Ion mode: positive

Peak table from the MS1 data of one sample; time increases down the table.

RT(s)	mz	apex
264	780.183	4.3e1
264	111.981	2.4e1
264	525.295	2.2e1
265	664.074	3.7e1
265	337.065	2.9e1
265	536.234	2.8e1
265	795.153	1.7e1
265	376.086	1.0e1
265	1434.319	3.3e1
265	484.239	3.2e1
266	771.219	3.1e1
266	836.174	2.0e1
266	683.092	1.9e1
266	421.062	1.8e1
266	177.056	1.7e1
266	123.087	1.2e1
266	801.190	4.8e1
266	785.190	3.5e1
266	141.091	1.1e1
267	1304.263	3.4e1
267	559.056	2.6e1
267	339.069	2.3e1
267	720.096	1.6e1
267	768.093	1.4e1
267	422.064	1.5e1
267	612.171	9.8e0
268	114.970	1.3e1
269	169.982	1.7e1
270	145.937	1.5e1
270	536.234	1.2e1
270	155.035	9.9e0
270	496.226	2.2e1
270	110.021	1.5e1
270	679.111	1.2e1
271	771.214	4.6e1
272	186.962	3.6e1
272	154.989	2.0e1
272	112.018	1.5e1
273	715.141	1.8e1
273	597.166	1.6e1
273	627.171	2.4e1
274	111.020	4.6e1
274	564.359	2.2e1
274	111.989	1.9e1
274	241.889	1.1e1
275	479.211	1.6e1
275	100.508	1.0e1
275	169.979	1.6e1
276	596.162	2.2e1
277	171.996	1.5e1
277	169.988	1.2e1
278	102.094	1.0e1
279	581.152	3.3e1
279	141.964	3.9e1
279	767.166	2.2e1
280	559.183	1.9e1
280	577.161	2.8e1
280	174.968	1.0e1
281	437.996	2.3e1
281	609.184	2.8e1
281	608.388	1.7e1
281	565.138	9.8e0
282	545.196	2.6e1
282	139.988	1.1e1
283	112.016	2.0e1
283	287.135	1.1e1
284	145.930	1.1e1
284	139.994	1.0e1
285	831.236	2.3e1
285	451.120	2.8e1
285	112.958	1.5e1
285	100.510	1.2e1
286	448.098	1.6e1
286	114.973	1.3e1
286	626.297	3.3e1
287	578.146	1.6e1
288	186.959	4.2e1
288	158.002	1.1e1
289	577.155	3.7e1
290	115.965	1.5e1
291	154.993	1.2e1
291	159.966	1.0e1
291	839.633	1.4e1
292	678.091	4.9e1
292	803.529	4.7e1
292	1655.366	3.4e1
292	428.068	3.3e1
292	110.020	1.1e1
292	853.124	1.0e1
292	147.045	4.8e1
292	812.674	3.5e1
292	815.207	3.0e1
292	429.072	2.4e1
292	857.145	2.2e1
292	798.677	1.8e1
292	1627.372	1.6e1
292	812.152	1.2e1
293	413.066	3.6e1
293	833.205	3.3e1
293	782.678	2.6e1
293	797.140	2.3e1
293	398.063	1.6e1
293	1564.361	5.1e1
293	1566.368	2.2e1
293	790.195	1.5e1
294	1594.353	5.1e1
294	648.087	5.0e1
294	797.664	3.3e1
294	1542.449	3.2e1
294	824.625	2.9e1
294	809.165	2.6e1
294	414.064	2.3e1
294	819.200	1.8e1
294	1598.316	1.4e1
294	787.221	1.3e1
294	827.139	4.8e1
294	626.295	3.8e1
294	415.054	1.3e1
294	479.097	1.2e1
295	625.178	2.5e1
295	385.133	4.8e1
296	509.131	5.2e1
296	301.075	5.0e1
296	596.291	3.2e1
297	158.008	1.1e1
297	175.151	1.5e1
298	717.208	3.1e1
298	433.070	1.7e1
298	567.170	3.5e1
298	207.065	3.3e1
298	169.980	1.5e1
298	158.005	1.3e1
298	789.167	1.2e1
299	742.219	2.0e1
299	112.961	1.5e1
299	145.934	1.9e1
300	596.168	1.4e1
300	671.192	4.4e1
302	154.991	1.4e1
302	594.260	1.3e1
302	672.192	1.7e1
303	569.822	1.3e1
303	110.017	1.2e1
303	596.282	3.9e1
303	493.130	2.1e1
303	139.988	1.3e1
303	114.971	1.2e1
304	331.078	2.3e1
304	154.998	1.3e1
305	539.260	3.6e1
305	145.934	1.3e1
306	114.968	1.3e1
306	509.128	3.5e1
306	331.094	1.2e1
307	347.081	3.6e1
307	307.103	2.0e1
307	447.184	5.0e1
307	539.265	3.6e1
307	111.985	2.3e1
308	627.177	2.7e1
308	115.967	1.6e1
308	169.981	1.5e1
308	112.960	1.6e1
309	552.258	3.6e1
309	763.188	1.7e1
309	351.075	1.7e1
309	241.888	1.0e1
311	553.245	1.8e1
311	143.955	1.1e1
312	186.960	4.3e1
312	154.990	1.5e1
312	799.164	1.3e1
312	186.957	4.9e1
313	539.261	4.3e1
313	139.992	1.7e1
314	433.116	5.1e1
314	114.972	1.3e1
314	156.971	1.0e1
315	331.089	2.5e1
315	537.259	1.2e1
315	117.964	9.1e0
317	169.975	1.3e1
317	100.509	1.3e1
317	773.212	1.2e1
318	537.246	1.4e1
318	829.199	2.3e1
318	546.043	2.1e1
318	145.932	1.5e1
318	508.128	1.2e1
318	159.969	1.2e1
319	509.135	1.7e1
319	1008.231	3.3e1
319	1042.172	1.5e1
319	634.068	1.1e1
319	526.134	1.0e1
320	633.086	4.4e1
320	426.022	1.6e1
320	955.249	4.2e1
321	845.216	1.2e1
322	139.991	1.6e1
322	112.960	1.2e1
322	469.044	1.3e1
323	186.958	4.1e1
324	111.983	2.0e1
324	145.933	1.8e1
326	171.995	1.7e1
326	158.002	1.4e1
326	241.892	1.2e1
327	156.967	1.8e1
327	771.227	1.6e1
327	114.969	1.4e1
328	100.509	1.5e1
329	659.202	4.5e1
329	169.980	2.7e1
329	371.140	2.1e1
329	685.188	1.0e1
329	509.135	1.6e1
330	139.025	1.0e1
331	112.019	2.2e1
331	241.892	1.3e1
331	143.954	1.0e1
331	159.969	1.0e1
332	771.207	3.2e1
332	111.985	2.3e1
332	115.968	2.1e1
332	114.974	1.0e1
332	331.081	3.9e1
332	115.965	2.2e1
332	158.007	1.7e1
332	718.216	1.2e1
333	711.196	3.6e1
333	755.257	2.7e1
333	492.121	1.2e1
333	757.220	1.1e1
333	671.192	2.6e1
333	285.174	1.8e1
333	154.994	1.8e1
334	211.133	3.2e1
334	463.207	2.7e1
334	715.196	2.3e1
334	801.229	4.6e1
334	429.172	3.6e1
334	835.263	2.4e1
335	186.959	4.9e1
335	159.965	1.7e1
336	100.510	1.7e1
338	491.131	1.3e1
338	468.236	4.8e1
338	169.979	2.2e1
339	139.992	9.6e0
339	117.959	1.0e1
340	169.983	1.6e1
340	182.982	1.6e1
341	771.228	1.9e1
342	419.140	2.4e1
342	405.125	2.0e1
342	112.962	1.3e1
343	158.009	1.2e1
344	769.217	1.7e1
344	171.995	1.6e1
344	241.885	1.0e1
345	711.197	3.3e1
345	285.167	2.2e1
345	143.962	1.0e1
345	110.019	1.9e1
345	285.178	1.8e1
346	117.936	9.7e0
346	114.971	1.5e1
347	141.961	4.5e1
348	111.983	2.7e1
348	149.949	1.1e1
348	154.994	2.1e1
349	331.082	5.1e1
349	115.968	1.9e1
349	117.964	1.0e1
349	159.960	1.4e1
349	428.027	1.0e1
349	659.174	1.0e1
350	468.237	4.3e1
351	169.978	1.6e1
351	112.017	2.9e1
351	719.209	1.1e1
351	156.968	1.0e1
354	111.983	2.8e1
354	158.004	1.1e1
355	171.153	1.0e1
356	340.210	5.0e1
356	121.029	1.5e1
356	689.209	1.1e1
358	111.987	2.5e1
358	241.888	1.2e1
360	182.986	1.8e1
360	143.958	1.4e1
361	145.932	1.4e1
361	112.960	1.2e1
361	114.970	1.0e1
361	110.020	1.7e1
362	169.977	1.5e1
362	158.004	1.3e1
362	154.989	2.0e1
362	982.762	9.1e0
364	469.117	2.9e1
364	115.967	2.0e1
364	631.157	1.7e1
364	241.883	1.1e1
364	353.083	1.1e1
365	169.981	1.7e1
366	143.958	9.5e0
367	111.984	2.6e1
367	184.986	1.4e1
367	671.202	1.4e1
367	139.988	1.2e1
367	115.963	1.7e1
368	112.957	1.7e1
368	159.967	1.2e1
368	149.954	1.0e1
370	241.896	1.3e1
370	690.209	2.2e1
370	169.977	1.7e1
370	126.961	1.1e1
371	154.993	2.1e1
371	114.970	1.1e1
372	139.992	1.6e1
372	236.935	1.1e1
372	570.347	1.0e1
373	111.987	2.1e1
374	557.169	2.3e1
374	145.934	1.6e1
374	140.999	9.1e0
375	143.961	1.0e1
376	113.013	9.8e0
377	100.509	1.7e1
377	111.984	2.8e1
377	331.082	1.3e1
377	258.891	1.0e1
378	114.972	1.7e1
379	689.212	3.5e1
379	179.149	2.4e1
379	431.136	2.2e1
379	197.157	1.3e1
380	481.322	2.6e1
380	161.135	2.3e1
380	241.883	1.3e1
380	303.882	9.8e0
380	169.981	2.4e1
380	301.254	1.5e1
381	399.196	3.8e1
381	111.987	2.5e1
383	478.153	1.3e1
383	303.888	1.0e1
383	158.004	1.6e1
384	110.019	2.1e1
384	778.237	3.1e1
384	418.082	1.0e1
385	547.298	2.9e1
385	255.210	2.4e1
385	184.986	1.2e1
385	832.165	1.6e1
385	112.958	1.6e1
385	236.943	1.3e1
385	143.962	1.0e1
385	574.172	1.0e1
386	177.058	3.1e1
386	145.930	1.5e1
388	729.201	2.5e1
388	169.977	1.9e1
388	139.025	1.1e1
389	186.960	4.4e1
392	111.987	2.6e1
392	112.957	1.1e1
392	182.984	1.3e1
392	184.992	9.6e0
394	141.962	4.9e1
394	171.996	1.6e1
395	169.980	2.0e1
395	159.967	1.7e1
396	154.990	2.0e1
397	567.303	1.2e1
397	549.318	3.0e1
397	567.320	2.0e1
398	549.304	2.4e1
400	159.964	1.3e1
400	236.942	1.0e1
401	117.938	1.2e1
401	111.987	2.7e1
402	303.880	1.0e1
403	154.996	2.0e1
403	241.891	1.6e1
403	156.972	1.3e1
404	110.018	2.7e1
405	100.509	1.4e1
405	115.968	2.1e1
406	139.990	2.8e1
406	111.982	2.4e1
407	115.966	2.3e1
407	241.890	1.4e1
408	159.965	1.5e1
409	171.996	1.7e1
409	112.957	1.6e1
410	139.994	1.6e1
